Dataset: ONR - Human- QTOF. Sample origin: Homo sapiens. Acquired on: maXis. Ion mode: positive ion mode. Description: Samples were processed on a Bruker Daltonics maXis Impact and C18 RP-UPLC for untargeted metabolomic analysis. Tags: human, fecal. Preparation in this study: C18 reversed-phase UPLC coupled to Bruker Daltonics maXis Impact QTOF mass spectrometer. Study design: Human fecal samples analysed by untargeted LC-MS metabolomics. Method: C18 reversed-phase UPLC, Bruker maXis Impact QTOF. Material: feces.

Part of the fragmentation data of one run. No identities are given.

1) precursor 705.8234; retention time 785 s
(173.1540 1)
(686.1423 3)
(686.4734 2)
(686.8155 1)
(702.9678 1)
(703.2231 1)
(703.4929 5)
(703.5817 1)
(704.2255 1)
(705.8218 100)

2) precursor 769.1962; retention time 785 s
(131.1076 2)
(184.0734 2)
(251.1738 1)
(466.3098 1)
(765.4950 2)
(765.5451 1)
(766.4969 2)
(766.5382 1)
(767.4868 1)
(769.1977 100)

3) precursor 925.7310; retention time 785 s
(311.2967 1)
(312.2970 1)
(925.7322 100)

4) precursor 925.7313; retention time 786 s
(311.2943 1)
(312.2995 1)
(808.5171 1)
(925.7324 100)

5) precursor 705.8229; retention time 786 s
(173.1544 1)
(184.0711 2)
(195.0016 1)
(231.1977 1)
(686.1407 2)
(686.4717 2)
(687.1366 1)
(703.4952 6)
(703.7295 1)
(705.8232 100)

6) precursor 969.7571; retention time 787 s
(311.2937 1)
(312.2988 1)
(969.7570 100)

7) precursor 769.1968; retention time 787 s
(148.0035 4)
(164.0068 3)
(184.0727 16)
(198.9770 4)
(464.2854 6)
(465.2860 10)
(466.2875 4)
(486.2707 6)
(767.4875 3)
(769.1972 100)

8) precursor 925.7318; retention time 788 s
(311.2938 1)
(312.2983 1)
(925.7313 100)

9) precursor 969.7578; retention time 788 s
(311.2942 1)
(312.2977 1)
(969.7579 100)

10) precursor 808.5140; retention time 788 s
(146.9818 4)
(184.0735 3)
(207.9968 4)
(337.2736 4)
(526.2584 10)
(527.2613 3)
(627.5330 3)
(751.5338 3)
(806.6014 3)
(808.5132 100)

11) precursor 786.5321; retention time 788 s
(148.0040 52)
(184.0729 98)
(337.2748 16)
(486.2652 100)
(487.2692 33)
(504.2726 53)
(505.2776 13)
(661.5145 17)
(783.4998 42)
(784.4982 15)

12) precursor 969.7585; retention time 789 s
(311.2948 1)
(312.2987 1)
(969.7579 100)

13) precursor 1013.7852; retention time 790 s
(200.9528 5)
(226.9510 10)
(336.9253 12)
(404.9129 5)
(472.9025 8)
(540.8850 5)
(608.8812 6)
(808.5178 19)
(809.5206 10)
(1013.7823 100)

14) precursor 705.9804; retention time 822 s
(158.9641 5)
(602.0225 13)
(644.0085 100)
(645.0079 10)
(685.9700 10)
(705.9804 43)

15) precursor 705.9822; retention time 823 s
(83.0215 4)
(582.0267 6)
(602.0234 13)
(622.0272 6)
(644.0086 100)
(645.0164 9)
(685.9661 7)
(705.9800 39)

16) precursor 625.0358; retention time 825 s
(393.9711 3)
(415.9738 2)
(455.9881 2)
(475.9943 2)
(477.9896 4)
(540.0061 11)
(541.0085 2)
(558.0172 4)
(622.0287 100)
(623.0319 17)

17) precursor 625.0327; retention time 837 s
(393.9715 2)
(413.9771 2)
(415.9731 1)
(455.9878 2)
(475.9941 2)
(477.9896 4)
(540.0062 11)
(558.0169 3)
(622.0284 100)
(623.0317 17)

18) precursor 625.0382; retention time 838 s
(393.9706 3)
(413.9781 2)
(455.9873 2)
(475.9945 2)
(477.9902 4)
(540.0062 12)
(541.0076 2)
(558.0157 4)
(622.0286 100)
(623.0319 18)

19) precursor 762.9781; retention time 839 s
(139.0472 8)
(140.0687 100)
(540.0067 9)
(602.0276 23)
(644.0071 8)
(677.9659 40)
(695.9800 26)
(696.9778 11)
(721.9526 40)
(739.9591 26)
